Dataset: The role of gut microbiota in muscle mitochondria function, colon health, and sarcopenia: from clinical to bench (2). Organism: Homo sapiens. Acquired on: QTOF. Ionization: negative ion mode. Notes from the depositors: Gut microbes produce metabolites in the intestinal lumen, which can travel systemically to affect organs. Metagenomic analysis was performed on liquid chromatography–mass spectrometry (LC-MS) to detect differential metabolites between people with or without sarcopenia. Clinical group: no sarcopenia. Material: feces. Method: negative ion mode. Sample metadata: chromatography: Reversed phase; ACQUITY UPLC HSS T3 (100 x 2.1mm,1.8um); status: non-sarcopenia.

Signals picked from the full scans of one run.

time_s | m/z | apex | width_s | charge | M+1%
351 | 301.071 | 9.0e3 | 3 | 1 | 15
351 | 517.243 | 6.0e3 | 3 | - | -
351 | 520.216 | 4.6e3 | 3 | 1 | 28
352 | 493.197 | 5.7e3 | 2 | 1 | 24
353 | 518.203 | 3.8e4 | 3 | 1 | 20
353 | 329.232 | 1.9e3 | 6 | 1 | 20
353 | 569.199 | 1.3e3 | 3 | 1 | 31
353 | 491.183 | 1.5e4 | 3 | 1 | 22
353 | 515.227 | 1.3e4 | 3 | 1 | 20
356 | 209.949 | 3.8e3 | 40 | - | -
356 | 259.816 | 2.0e3 | 87 | - | -
359 | 323.184 | 1.7e3 | 3 | - | -
359 | 301.202 | 2.9e4 | 3 | 1 | 12
359 | 426.065 | 2.0e3 | 3 | 1 | 17
362 | 331.248 | 2.1e3 | 5 | 1 | 26
363 | 229.145 | 1.5e5 | 3 | 1 | 7
363 | 251.127 | 3.8e3 | 3 | 1 | 13
363 | 167.144 | 1.5e3 | 3 | - | -
363 | 211.133 | 5.0e3 | 3 | 1 | 14
363 | 354.009 | 3.4e3 | 3 | 1 | 12
363 | 389.985 | 2.1e3 | 3 | - | -
363 | 330.086 | 2.0e3 | 3 | 1 | 20
363 | 391.982 | 2.0e3 | 3 | - | -
365 | 187.134 | 6.4e3 | 30 | 1 | 11
365 | 487.235 | 2.0e3 | 13 | - | -
366 | 185.118 | 2.1e3 | 50 | - | -
366 | 495.331 | 1.2e3 | 3 | - | -
367 | 257.082 | 3.1e3 | 3 | - | -
368 | 287.223 | 1.7e4 | 3 | 1 | 13
368 | 412.086 | 1.3e3 | 3 | - | -
368 | 323.199 | 1.6e3 | 3 | - | -
369 | 225.926 | 1.6e3 | 80 | - | -
370 | 243.899 | 1.3e3 | 26 | - | -
370 | 161.036 | 5.1e3 | 3 | - | -
371 | 331.248 | 7.2e3 | 4 | 1 | 18
372 | 471.241 | 1.3e4 | 5 | - | -
373 | 515.228 | 1.5e5 | 3 | 1 | 21
373 | 578.224 | 9.2e4 | 2 | 1 | 21
373 | 1031.461 | 1.2e4 | 2 | 1 | 52
373 | 551.204 | 9.6e3 | 3 | 1 | 25
373 | 676.068 | 5.7e3 | 3 | 1 | 26
373 | 613.194 | 3.0e3 | 3 | 1 | 29
373 | 629.219 | 3.0e3 | 3 | 1 | 29
373 | 600.204 | 2.1e3 | 3 | 1 | 30
373 | 680.064 | 1.6e3 | 3 | 1 | 31
373 | 615.151 | 1.4e3 | 3 | 1 | 43
374 | 975.471 | 1.4e3 | 2 | - | -
375 | 459.237 | 1.7e4 | 3 | 1 | 18
375 | 522.233 | 1.3e4 | 3 | 1 | 22
375 | 620.075 | 1.2e3 | 2 | 1 | 23
375 | 394.244 | 1.2e3 | 9 | - | -
376 | 299.186 | 1.9e3 | 3 | 1 | 23
376 | 61.989 | 9.0e3 | 4 | - | -
376 | 343.045 | 3.4e3 | 7 | 1 | 16
376 | 915.450 | 2.6e3 | 3 | 1 | 50
377 | 457.223 | 6.4e4 | 4 | 1 | 18
377 | 520.218 | 4.2e4 | 4 | 1 | 19
377 | 493.199 | 2.2e4 | 4 | 1 | 19
377 | 518.202 | 7.7e3 | 3 | 1 | 24
377 | 491.183 | 3.3e3 | 3 | 1 | 25
377 | 571.215 | 1.2e3 | 4 | 1 | 32
377 | 455.206 | 1.2e3 | 7 | - | -
379 | 371.116 | 2.1e3 | 5 | 1 | 19
379 | 329.233 | 1.2e3 | 7 | - | -
382 | 559.253 | 7.4e3 | 3 | 1 | 30
383 | 535.209 | 3.0e3 | 3 | 1 | 29
383 | 553.319 | 1.3e3 | 5 | 1 | 36
384 | 285.207 | 2.4e3 | 3 | 1 | 18
384 | 487.236 | 2.3e3 | 3 | 1 | 27
385 | 367.157 | 5.0e3 | 4 | 1 | 20
387 | 471.241 | 3.7e4 | 4 | 1 | 17
389 | 418.213 | 1.4e3 | 4 | 1 | 29
389 | 416.197 | 1.2e3 | 5 | 1 | 36
390 | 329.233 | 3.9e3 | 4 | 1 | 20
391 | 469.226 | 1.6e4 | 4 | 1 | 20
391 | 551.303 | 1.4e3 | 6 | 1 | 38
392 | 143.108 | 1.7e3 | 31 | - | -
394 | 385.132 | 2.7e3 | 5 | 1 | 25
397 | 437.196 | 2.8e4 | 3 | 1 | 19
397 | 533.193 | 1.5e4 | 3 | 1 | 22
397 | 497.217 | 1.5e4 | 3 | 1 | 22
397 | 61.989 | 1.3e4 | 3 | - | -
397 | 209.949 | 7.3e3 | 32 | 1 | 14
397 | 560.212 | 6.7e3 | 3 | 1 | 27
397 | 225.926 | 2.3e3 | 42 | - | -
397 | 146.966 | 2.0e3 | 34 | - | -
397 | 397.204 | 1.6e3 | 5 | 1 | 24
398 | 59.015 | 1.6e3 | 5 | - | -
400 | 255.160 | 1.4e3 | 5 | - | -
401 | 239.060 | 1.3e4 | 3 | 1 | 14
401 | 223.028 | 9.6e3 | 3 | 1 | 18
403 | 199.133 | 2.4e3 | 51 | - | -
404 | 201.149 | 7.2e3 | 30 | 1 | 11
404 | 375.184 | 2.1e3 | 5 | 1 | 21
407 | 219.977 | 2.6e3 | 173 | - | -
408 | 399.148 | 6.8e3 | 4 | 1 | 18
408 | 217.003 | 3.6e3 | 136 | - | -
411 | 469.226 | 1.5e4 | 4 | 1 | 23
411 | 227.129 | 1.5e3 | 3 | - | -
412 | 551.303 | 2.0e3 | 7 | 1 | 37
